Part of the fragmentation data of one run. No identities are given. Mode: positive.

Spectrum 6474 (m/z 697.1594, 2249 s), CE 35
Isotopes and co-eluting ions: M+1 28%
m/z;Relative intensity
287.106;1.000
329.106;0.062
449.102;0.562
517.202;0.050
535.096;0.211

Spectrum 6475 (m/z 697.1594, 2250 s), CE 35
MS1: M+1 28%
m/z;Relative intensity
287.099;1.000
288.108;0.049
329.172;0.069
449.096;0.604
450.108;0.046
517.154;0.072
535.067;0.230

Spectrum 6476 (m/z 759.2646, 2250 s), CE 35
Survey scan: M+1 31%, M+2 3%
m/z;Relative intensity
287.017;0.765
288.157;1.000
383.222;0.224
424.801;0.255
435.031;0.234
575.506;0.234
595.292;0.286
596.603;0.353
737.641;0.440
740.124;0.460

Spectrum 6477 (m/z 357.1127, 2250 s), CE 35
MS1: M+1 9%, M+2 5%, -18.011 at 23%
m/z;Relative intensity
321.148;0.215
339.043;1.000

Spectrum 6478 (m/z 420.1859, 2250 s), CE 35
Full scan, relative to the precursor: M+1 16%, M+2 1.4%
m/z;Relative intensity
223.002;0.435
240.796;0.188
252.952;0.084
258.006;0.057
258.768;0.498
271.059;0.201
288.112;0.063
294.956;1.000
401.371;0.060
402.725;0.350

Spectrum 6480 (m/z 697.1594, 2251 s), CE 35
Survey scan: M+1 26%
m/z;Relative intensity
287.105;1.000
329.162;0.071
449.088;0.515
517.204;0.061
535.057;0.182

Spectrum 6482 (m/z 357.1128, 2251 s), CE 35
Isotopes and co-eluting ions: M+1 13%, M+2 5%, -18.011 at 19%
m/z;Relative intensity
321.145;0.211
339.047;1.000

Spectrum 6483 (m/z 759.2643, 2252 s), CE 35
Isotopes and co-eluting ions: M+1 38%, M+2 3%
m/z;Relative intensity
287.092;1.000
288.260;0.500
289.265;0.191
492.600;0.123
578.382;0.136
596.258;0.146
609.644;0.189
723.611;0.150
740.312;0.262
741.442;0.270

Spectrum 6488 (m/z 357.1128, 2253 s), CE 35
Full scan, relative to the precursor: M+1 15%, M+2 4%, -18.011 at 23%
m/z;Relative intensity
321.090;0.227
339.059;1.000

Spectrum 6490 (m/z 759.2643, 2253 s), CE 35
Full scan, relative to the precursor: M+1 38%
m/z;Relative intensity
287.180;0.776
581.987;0.287
597.263;1.000
611.707;0.292
627.528;0.501
715.451;0.330
726.997;0.402
740.237;0.710
741.020;0.385
741.872;0.408

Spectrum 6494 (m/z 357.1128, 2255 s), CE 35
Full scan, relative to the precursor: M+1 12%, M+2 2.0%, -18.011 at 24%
m/z;Relative intensity
321.112;0.232
339.035;1.000

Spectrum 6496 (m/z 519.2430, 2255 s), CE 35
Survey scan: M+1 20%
m/z;Relative intensity
235.165;0.603
246.974;0.185
249.126;0.322
271.180;0.169
307.007;0.708
357.197;0.212
386.982;0.187
483.212;0.700
500.318;0.142
501.345;1.000

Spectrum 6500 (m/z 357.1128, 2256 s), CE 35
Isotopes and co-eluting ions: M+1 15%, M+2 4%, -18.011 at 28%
m/z;Relative intensity
321.144;0.232
339.039;1.000

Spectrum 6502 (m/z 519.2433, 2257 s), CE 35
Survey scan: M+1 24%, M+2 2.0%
m/z;Relative intensity
235.148;0.232
247.046;0.162
249.004;0.275
271.079;0.153
306.992;0.547
357.360;0.116
387.093;0.120
475.200;0.130
483.089;0.472
501.248;1.000

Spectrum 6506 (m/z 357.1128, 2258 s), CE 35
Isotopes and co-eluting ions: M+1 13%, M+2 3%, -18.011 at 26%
m/z;Relative intensity
321.096;0.204
339.008;1.000

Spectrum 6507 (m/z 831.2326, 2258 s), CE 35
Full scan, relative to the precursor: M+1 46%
m/z;Relative intensity
286.092;0.092
301.106;1.000

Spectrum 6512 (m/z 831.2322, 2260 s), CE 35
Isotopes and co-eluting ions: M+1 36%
m/z;Relative intensity
286.182;0.099
301.117;1.000

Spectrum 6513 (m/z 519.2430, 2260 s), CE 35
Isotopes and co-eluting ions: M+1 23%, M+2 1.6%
m/z;Relative intensity
235.107;0.251
247.097;0.182
270.992;0.385
307.057;0.877
343.404;0.147
357.219;0.356
386.869;0.141
437.954;0.226
483.206;0.168
501.372;1.000

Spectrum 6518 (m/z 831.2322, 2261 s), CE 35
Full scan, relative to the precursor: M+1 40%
m/z;Relative intensity
286.092;0.084
301.085;1.000

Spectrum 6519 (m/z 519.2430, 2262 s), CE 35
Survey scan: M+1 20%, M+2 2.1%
m/z;Relative intensity
207.185;0.146
247.000;0.458
271.081;0.365
307.003;0.688
343.327;0.167
457.363;0.161
483.235;0.358
500.604;0.374
501.409;1.000
509.937;0.201

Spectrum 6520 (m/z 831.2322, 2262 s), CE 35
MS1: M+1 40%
m/z;Relative intensity
286.106;0.090
301.122;1.000
302.134;0.133

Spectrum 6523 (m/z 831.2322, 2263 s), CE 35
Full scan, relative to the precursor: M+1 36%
m/z;Relative intensity
286.201;0.100
301.088;1.000

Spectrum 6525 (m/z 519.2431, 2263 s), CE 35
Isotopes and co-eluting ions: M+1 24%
m/z;Relative intensity
246.943;0.338
271.164;0.615
307.016;0.668
343.359;0.279
357.249;0.310
397.301;0.277
431.252;0.255
483.259;0.362
500.571;0.305
501.318;1.000

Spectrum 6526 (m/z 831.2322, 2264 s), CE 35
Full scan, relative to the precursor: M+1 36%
m/z;Relative intensity
286.082;0.091
301.105;1.000
302.144;0.138

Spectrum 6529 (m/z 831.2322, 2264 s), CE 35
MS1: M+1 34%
m/z;Relative intensity
286.055;0.096
301.096;1.000

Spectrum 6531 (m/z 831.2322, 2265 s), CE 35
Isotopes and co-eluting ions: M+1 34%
m/z;Relative intensity
258.114;0.021
286.078;0.092
301.137;1.000
302.144;0.152

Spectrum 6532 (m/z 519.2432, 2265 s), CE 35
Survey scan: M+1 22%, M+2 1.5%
m/z;Relative intensity
235.083;0.123
271.203;0.699
306.979;0.610
357.326;0.283
386.981;0.141
399.016;0.133
421.323;0.153
431.078;0.174
501.189;1.000
509.820;0.132

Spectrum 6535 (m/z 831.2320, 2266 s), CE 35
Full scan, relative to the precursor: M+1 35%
m/z;Relative intensity
286.080;0.086
301.109;1.000

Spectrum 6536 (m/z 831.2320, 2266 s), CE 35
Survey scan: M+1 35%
m/z;Relative intensity
258.163;0.020
286.081;0.086
301.124;1.000
302.204;0.119

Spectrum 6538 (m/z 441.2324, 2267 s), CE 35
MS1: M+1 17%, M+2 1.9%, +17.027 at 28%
m/z;Relative intensity
129.049;0.156
146.882;0.673
240.202;0.131
279.215;0.425
295.044;0.136
308.283;0.154
308.897;1.000
367.657;0.130
422.291;0.350
423.328;0.874

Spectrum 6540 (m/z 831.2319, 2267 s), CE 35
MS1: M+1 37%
m/z;Relative intensity
286.058;0.082
301.092;1.000

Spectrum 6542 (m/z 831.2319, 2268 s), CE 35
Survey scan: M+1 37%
m/z;Relative intensity
258.171;0.023
286.117;0.093
287.227;0.020
301.124;1.000
302.192;0.161

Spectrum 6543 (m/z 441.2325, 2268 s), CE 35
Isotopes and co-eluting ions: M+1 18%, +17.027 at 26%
m/z;Relative intensity
129.120;0.317
146.853;0.972
278.289;0.231
279.111;0.364
308.322;0.246
308.994;1.000
319.205;0.293
321.098;0.259
422.226;0.394
423.218;0.986

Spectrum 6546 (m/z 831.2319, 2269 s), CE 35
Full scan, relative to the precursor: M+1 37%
m/z;Relative intensity
286.059;0.082
301.068;1.000

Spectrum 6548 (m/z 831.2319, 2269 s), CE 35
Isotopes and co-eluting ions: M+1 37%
m/z;Relative intensity
286.081;0.098
301.118;1.000
302.122;0.128

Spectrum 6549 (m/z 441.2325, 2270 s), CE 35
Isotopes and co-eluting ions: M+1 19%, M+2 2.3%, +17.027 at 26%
m/z;Relative intensity
129.003;0.138
146.881;0.685
278.336;0.189
279.057;0.399
294.994;0.136
308.830;1.000
319.271;0.126
397.324;0.194
405.257;0.112
423.274;0.658

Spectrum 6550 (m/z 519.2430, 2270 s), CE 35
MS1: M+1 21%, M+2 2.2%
m/z;Relative intensity
271.199;0.758
307.002;0.449
343.347;0.140
357.211;0.176
399.189;0.108
415.269;0.198
431.256;0.365
465.321;0.106
483.253;0.175
501.311;1.000

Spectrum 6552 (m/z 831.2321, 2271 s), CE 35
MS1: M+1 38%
m/z;Relative intensity
286.101;0.079
301.115;1.000

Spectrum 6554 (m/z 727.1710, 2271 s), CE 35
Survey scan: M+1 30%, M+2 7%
m/z;Relative intensity
271.156;0.077
302.115;0.037
317.194;1.000
359.169;0.066
433.159;0.122
479.170;0.701
547.205;0.061
565.222;0.183
595.195;0.094

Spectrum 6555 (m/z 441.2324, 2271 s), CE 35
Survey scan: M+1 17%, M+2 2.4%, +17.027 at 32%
m/z;Relative intensity
146.927;0.482
278.110;0.175
279.076;0.560
308.813;1.000
319.262;0.174
397.261;0.257
404.430;0.206
422.086;0.460
423.142;0.896
432.273;0.240

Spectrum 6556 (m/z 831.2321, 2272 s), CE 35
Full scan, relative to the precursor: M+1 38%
m/z;Relative intensity
258.112;0.020
286.030;0.086
301.135;1.000
302.113;0.130

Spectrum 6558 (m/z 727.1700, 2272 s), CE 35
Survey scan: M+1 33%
m/z;Relative intensity
271.102;0.043
302.166;0.028
317.099;1.000
359.232;0.076
433.201;0.046
479.103;0.705
547.113;0.061
565.191;0.190
595.173;0.046

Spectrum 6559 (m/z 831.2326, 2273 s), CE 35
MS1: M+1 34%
m/z;Relative intensity
286.150;0.084
301.091;1.000

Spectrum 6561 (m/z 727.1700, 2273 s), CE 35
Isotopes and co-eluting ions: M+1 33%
m/z;Relative intensity
271.136;0.022
317.143;1.000
318.154;0.042
359.188;0.076
433.130;0.038
479.110;0.753
480.202;0.037
547.214;0.067
565.090;0.203
595.141;0.033

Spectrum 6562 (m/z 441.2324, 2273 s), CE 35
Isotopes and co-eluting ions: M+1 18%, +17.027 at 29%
m/z;Relative intensity
146.919;0.385
261.066;0.159
279.161;0.330
308.689;0.492
353.064;0.168
395.151;0.244
397.150;0.238
405.335;0.275
422.234;0.409
423.286;1.000

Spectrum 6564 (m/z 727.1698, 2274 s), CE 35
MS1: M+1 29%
m/z;Relative intensity
302.096;0.023
317.098;1.000
359.153;0.074
479.152;0.639
547.276;0.071
565.086;0.176

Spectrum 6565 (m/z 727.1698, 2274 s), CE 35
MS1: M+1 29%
m/z;Relative intensity
302.100;0.022
317.139;1.000
318.235;0.046
359.147;0.080
479.139;0.708
480.274;0.042
547.178;0.066
565.100;0.211

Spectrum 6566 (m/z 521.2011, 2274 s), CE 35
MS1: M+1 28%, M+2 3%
m/z;Relative intensity
160.949;0.384
311.197;0.531
323.156;0.311
341.018;0.512
345.316;1.000
359.154;0.315
417.217;0.223
477.225;0.721
502.447;0.322
503.353;0.916

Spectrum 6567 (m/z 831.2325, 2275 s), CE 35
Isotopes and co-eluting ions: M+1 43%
m/z;Relative intensity
286.184;0.097
301.107;1.000

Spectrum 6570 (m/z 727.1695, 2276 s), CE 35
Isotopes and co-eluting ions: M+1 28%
m/z;Relative intensity
302.114;0.021
317.122;1.000
359.225;0.079
479.127;0.725
547.146;0.081
565.085;0.172

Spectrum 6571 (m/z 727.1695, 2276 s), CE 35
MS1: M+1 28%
m/z;Relative intensity
317.108;1.000
318.132;0.409
359.151;0.066
360.234;0.035
479.096;0.655
480.216;0.364
547.158;0.057
548.191;0.045
565.113;0.182
566.129;0.095

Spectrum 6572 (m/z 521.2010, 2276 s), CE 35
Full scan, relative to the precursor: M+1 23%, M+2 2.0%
m/z;Relative intensity
160.998;0.282
273.172;0.312
311.151;0.354
323.210;0.394
341.139;0.589
345.352;0.740
359.200;0.601
477.371;0.588
502.587;0.386
503.407;1.000

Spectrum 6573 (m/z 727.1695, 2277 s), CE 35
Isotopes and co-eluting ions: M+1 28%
m/z;Relative intensity
317.128;1.000
318.141;0.765
319.216;0.512
361.267;0.068
479.151;0.366
480.148;0.421
481.122;0.699
549.281;0.090
566.102;0.139
567.122;0.227

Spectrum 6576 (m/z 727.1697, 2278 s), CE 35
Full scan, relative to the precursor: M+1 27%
m/z;Relative intensity
302.161;0.021
317.079;1.000
359.220;0.082
479.132;0.695
547.174;0.076
565.149;0.174

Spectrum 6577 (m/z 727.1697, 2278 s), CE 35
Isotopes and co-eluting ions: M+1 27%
m/z;Relative intensity
317.084;1.000
318.180;0.693
359.136;0.081
360.248;0.049
479.098;0.559
480.123;0.631
547.157;0.048
548.281;0.084
565.273;0.160
566.244;0.157

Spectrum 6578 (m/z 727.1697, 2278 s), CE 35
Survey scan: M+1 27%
m/z;Relative intensity
317.147;1.000
318.166;0.934
319.096;0.210
479.149;0.400
480.178;0.866
481.246;0.245
548.171;0.096
565.160;0.098
566.115;0.270
567.110;0.088

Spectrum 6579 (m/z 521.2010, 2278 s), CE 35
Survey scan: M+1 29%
m/z;Relative intensity
273.146;0.438
311.163;0.358
323.131;0.349
341.028;0.470
345.200;0.816
359.213;0.856
477.290;0.410
480.214;0.432
502.666;0.427
503.353;1.000

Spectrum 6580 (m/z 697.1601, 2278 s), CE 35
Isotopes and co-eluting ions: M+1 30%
m/z;Relative intensity
287.068;1.000
329.202;0.056
431.207;0.029
449.142;0.660
517.249;0.056
535.135;0.194
661.228;0.021
678.413;0.031
679.404;0.040

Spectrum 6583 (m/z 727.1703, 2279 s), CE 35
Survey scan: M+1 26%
m/z;Relative intensity
317.111;1.000
318.141;0.283
359.178;0.071
461.334;0.022
479.120;0.647
480.169;0.286
547.231;0.065
548.281;0.032
565.148;0.172
566.230;0.070

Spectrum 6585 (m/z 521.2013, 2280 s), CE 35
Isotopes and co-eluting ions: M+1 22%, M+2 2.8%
m/z;Relative intensity
273.025;0.233
311.214;0.255
341.229;0.302
345.212;0.778
359.216;0.897
477.338;0.318
485.206;0.366
502.519;0.789
503.278;1.000
511.462;0.283

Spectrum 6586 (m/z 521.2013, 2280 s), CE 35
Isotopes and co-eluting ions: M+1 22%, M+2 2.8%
m/z;Relative intensity
325.085;0.249
343.063;0.323
345.338;0.907
346.161;0.621
359.306;0.412
360.203;0.468
477.260;0.437
500.001;0.229
503.325;0.424
504.318;1.000

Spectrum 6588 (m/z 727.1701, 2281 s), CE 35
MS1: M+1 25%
m/z;Relative intensity
302.163;0.022
317.063;1.000
359.184;0.064
479.205;0.608
547.277;0.063
565.080;0.176

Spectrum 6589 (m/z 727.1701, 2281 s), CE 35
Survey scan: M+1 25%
m/z;Relative intensity
317.109;1.000
318.138;0.331
359.128;0.077
360.186;0.031
479.122;0.617
480.208;0.374
547.210;0.056
548.173;0.047
565.089;0.156
566.148;0.117

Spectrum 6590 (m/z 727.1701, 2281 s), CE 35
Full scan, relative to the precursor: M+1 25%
m/z;Relative intensity
317.130;1.000
318.126;0.808
319.204;0.345
360.122;0.070
479.117;0.350
480.127;0.642
481.239;0.459
565.218;0.081
566.158;0.166
567.183;0.150

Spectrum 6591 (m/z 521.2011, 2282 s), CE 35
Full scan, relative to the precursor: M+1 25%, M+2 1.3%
m/z;Relative intensity
161.191;0.197
162.977;0.221
273.034;0.306
311.175;0.293
323.080;0.289
341.279;0.229
345.256;1.000
359.256;0.754
502.346;0.326
503.402;0.826

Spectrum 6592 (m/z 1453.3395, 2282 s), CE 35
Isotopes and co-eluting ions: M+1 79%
m/z;Relative intensity
1408.688;1.000

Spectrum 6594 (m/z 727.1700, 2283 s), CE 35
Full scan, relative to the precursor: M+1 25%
m/z;Relative intensity
302.180;0.025
317.140;1.000
359.247;0.065
479.092;0.622
547.310;0.083
565.070;0.183

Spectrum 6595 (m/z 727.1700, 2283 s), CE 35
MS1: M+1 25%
m/z;Relative intensity
302.146;0.023
317.121;1.000
318.153;0.103
359.123;0.075
461.266;0.023
479.113;0.683
480.180;0.088
547.176;0.072
565.077;0.176
566.118;0.028

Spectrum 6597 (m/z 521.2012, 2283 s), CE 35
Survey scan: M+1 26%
m/z;Relative intensity
160.982;0.202
273.207;0.472
311.250;0.281
341.185;0.231
345.306;1.000
359.213;0.750
467.276;0.211
477.402;0.205
502.549;0.588
503.275;0.911

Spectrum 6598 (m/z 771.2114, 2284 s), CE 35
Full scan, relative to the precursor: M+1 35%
m/z;Relative intensity
271.050;1.000

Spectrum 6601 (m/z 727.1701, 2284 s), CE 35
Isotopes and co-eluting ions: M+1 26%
m/z;Relative intensity
317.154;1.000
318.152;0.606
359.168;0.077
360.281;0.044
479.099;0.492
480.162;0.562
547.155;0.036
548.210;0.062
565.114;0.113
566.187;0.169

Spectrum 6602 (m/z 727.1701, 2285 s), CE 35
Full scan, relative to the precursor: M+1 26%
m/z;Relative intensity
317.129;1.000
318.167;0.875
319.112;0.141
360.182;0.073
479.167;0.396
480.136;0.796
481.110;0.191
548.194;0.094
565.064;0.070
566.091;0.258

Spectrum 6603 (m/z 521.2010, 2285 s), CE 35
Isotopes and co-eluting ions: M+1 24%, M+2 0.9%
m/z;Relative intensity
273.160;0.629
311.233;0.269
317.046;0.231
323.290;0.273
341.213;0.254
345.373;0.618
359.242;0.797
485.241;0.157
503.097;1.000
511.437;0.174

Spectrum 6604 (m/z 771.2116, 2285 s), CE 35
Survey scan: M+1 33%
m/z;Relative intensity
271.082;1.000

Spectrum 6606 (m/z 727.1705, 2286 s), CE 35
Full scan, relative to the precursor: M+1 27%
m/z;Relative intensity
302.077;0.023
317.107;1.000
359.195;0.067
479.126;0.704
547.277;0.075
565.204;0.152

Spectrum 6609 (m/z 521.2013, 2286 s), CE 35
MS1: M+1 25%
m/z;Relative intensity
273.101;0.261
341.108;0.360
345.174;1.000
359.100;0.794
371.271;0.357
389.188;0.312
405.761;0.164
467.044;0.187
502.356;0.234
503.363;0.721

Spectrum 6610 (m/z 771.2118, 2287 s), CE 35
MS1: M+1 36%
m/z;Relative intensity
271.059;1.000

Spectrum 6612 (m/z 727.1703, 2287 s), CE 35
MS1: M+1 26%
m/z;Relative intensity
317.089;1.000
359.225;0.067
479.129;0.672
547.240;0.082
565.088;0.168

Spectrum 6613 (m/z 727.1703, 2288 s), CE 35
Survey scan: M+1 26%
m/z;Relative intensity
317.121;1.000
318.129;0.360
359.168;0.068
360.153;0.035
479.159;0.615
480.157;0.306
547.237;0.056
548.313;0.041
565.109;0.164
566.092;0.097

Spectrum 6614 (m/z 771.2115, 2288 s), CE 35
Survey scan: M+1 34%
m/z;Relative intensity
271.064;1.000

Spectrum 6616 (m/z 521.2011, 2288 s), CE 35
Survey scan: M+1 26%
m/z;Relative intensity
163.090;0.205
273.191;0.465
341.242;0.382
345.231;1.000
359.258;0.968
389.185;0.356
485.192;0.319
502.423;0.605
503.281;0.551
511.342;0.157

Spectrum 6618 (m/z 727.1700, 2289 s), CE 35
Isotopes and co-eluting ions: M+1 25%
m/z;Relative intensity
302.146;0.034
317.100;1.000
359.172;0.073
479.120;0.671
547.238;0.075
565.082;0.197

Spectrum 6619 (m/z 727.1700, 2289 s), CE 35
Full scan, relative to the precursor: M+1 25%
m/z;Relative intensity
317.094;1.000
318.121;0.582
359.151;0.071
360.230;0.052
479.128;0.580
480.140;0.515
547.139;0.058
548.253;0.056
565.130;0.167
566.144;0.151

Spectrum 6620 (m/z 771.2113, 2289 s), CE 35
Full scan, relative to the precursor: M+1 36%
m/z;Relative intensity
271.068;1.000

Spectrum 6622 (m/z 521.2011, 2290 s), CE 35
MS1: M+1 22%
m/z;Relative intensity
273.223;0.456
323.133;0.208
341.201;0.386
345.223;1.000
359.259;0.459
371.247;0.167
389.176;0.170
485.116;0.338
502.370;0.361
503.220;0.834

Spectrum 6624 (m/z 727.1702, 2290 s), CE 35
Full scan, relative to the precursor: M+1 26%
m/z;Relative intensity
302.154;0.023
317.065;1.000
359.201;0.067
461.246;0.020
479.182;0.644
547.234;0.080
565.109;0.166

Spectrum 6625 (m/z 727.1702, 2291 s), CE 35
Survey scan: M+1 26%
m/z;Relative intensity
302.187;0.026
317.102;1.000
318.128;0.240
359.147;0.076
479.126;0.664
480.159;0.196
547.149;0.069
548.293;0.028
565.083;0.180
566.206;0.069

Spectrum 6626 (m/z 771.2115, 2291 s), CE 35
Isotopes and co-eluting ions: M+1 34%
m/z;Relative intensity
271.076;1.000

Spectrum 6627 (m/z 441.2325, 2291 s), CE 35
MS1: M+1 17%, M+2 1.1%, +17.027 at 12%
m/z;Relative intensity
128.838;0.138
146.893;0.386
203.161;0.138
278.890;0.194
308.765;1.000
315.111;0.138
333.171;0.281
397.134;0.112
422.172;0.159
423.233;0.348

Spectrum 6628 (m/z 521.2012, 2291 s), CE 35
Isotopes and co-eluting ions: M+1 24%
m/z;Relative intensity
273.024;0.256
341.163;0.226
345.307;0.900
359.155;0.694
371.188;0.305
375.164;0.168
389.239;0.390
485.204;0.205
502.203;0.163
503.389;1.000

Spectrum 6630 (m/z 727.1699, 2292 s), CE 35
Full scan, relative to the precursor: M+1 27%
m/z;Relative intensity
302.098;0.024
317.132;1.000
359.226;0.075
479.172;0.639
547.233;0.080
565.151;0.166

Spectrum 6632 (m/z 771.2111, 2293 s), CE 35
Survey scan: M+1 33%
m/z;Relative intensity
271.086;1.000

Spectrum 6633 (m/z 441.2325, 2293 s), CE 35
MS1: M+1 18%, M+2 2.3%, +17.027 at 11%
m/z;Relative intensity
128.991;0.166
146.908;0.680
202.968;0.084
279.044;0.212
295.015;0.129
308.119;0.221
309.017;1.000
333.161;0.121
422.277;0.195
423.232;0.307

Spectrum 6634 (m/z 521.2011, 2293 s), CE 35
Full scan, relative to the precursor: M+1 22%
m/z;Relative intensity
273.003;0.387
311.162;0.202
323.187;0.223
341.186;0.311
345.219;1.000
359.205;0.674
371.154;0.286
388.939;0.530
502.346;0.353
503.329;0.665

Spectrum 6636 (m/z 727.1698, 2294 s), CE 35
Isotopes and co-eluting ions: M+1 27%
m/z;Relative intensity
302.157;0.024
317.141;1.000
359.206;0.075
479.115;0.671
547.223;0.073
565.090;0.165

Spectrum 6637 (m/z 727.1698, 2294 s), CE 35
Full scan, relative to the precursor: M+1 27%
m/z;Relative intensity
302.148;0.024
317.121;1.000
318.176;0.033
359.245;0.077
461.227;0.022
479.137;0.705
480.100;0.031
547.152;0.073
565.050;0.206

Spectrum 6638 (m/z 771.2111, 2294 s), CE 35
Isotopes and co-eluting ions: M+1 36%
m/z;Relative intensity
271.080;1.000

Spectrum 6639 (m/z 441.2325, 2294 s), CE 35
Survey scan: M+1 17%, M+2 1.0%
m/z;Relative intensity
128.976;0.149
146.944;0.597
279.069;0.199
294.980;0.079
307.865;0.073
308.937;1.000
333.281;0.066
397.173;0.049
422.168;0.112
423.204;0.208

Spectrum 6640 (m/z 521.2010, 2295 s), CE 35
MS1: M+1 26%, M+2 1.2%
m/z;Relative intensity
273.088;0.515
323.280;0.335
341.118;0.387
345.256;1.000
359.201;0.265
371.243;0.449
389.307;0.259
485.089;0.324
502.205;0.303
503.272;0.795

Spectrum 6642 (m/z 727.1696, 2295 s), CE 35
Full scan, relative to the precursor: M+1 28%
m/z;Relative intensity
302.222;0.022
317.131;1.000
359.206;0.070
461.245;0.021
479.126;0.650
547.169;0.065
565.182;0.185

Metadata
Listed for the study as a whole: Petroselinum crispum, blank sample
MS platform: LTQ-FT (Thermo Fisher Scientific)
Run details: treatment: cultivation shelf grown, 15N labeled; organism: Petroselinum crispum; tissue: shoot; cultivar: Paramount
Dataset: LC-MS analysis of parsley
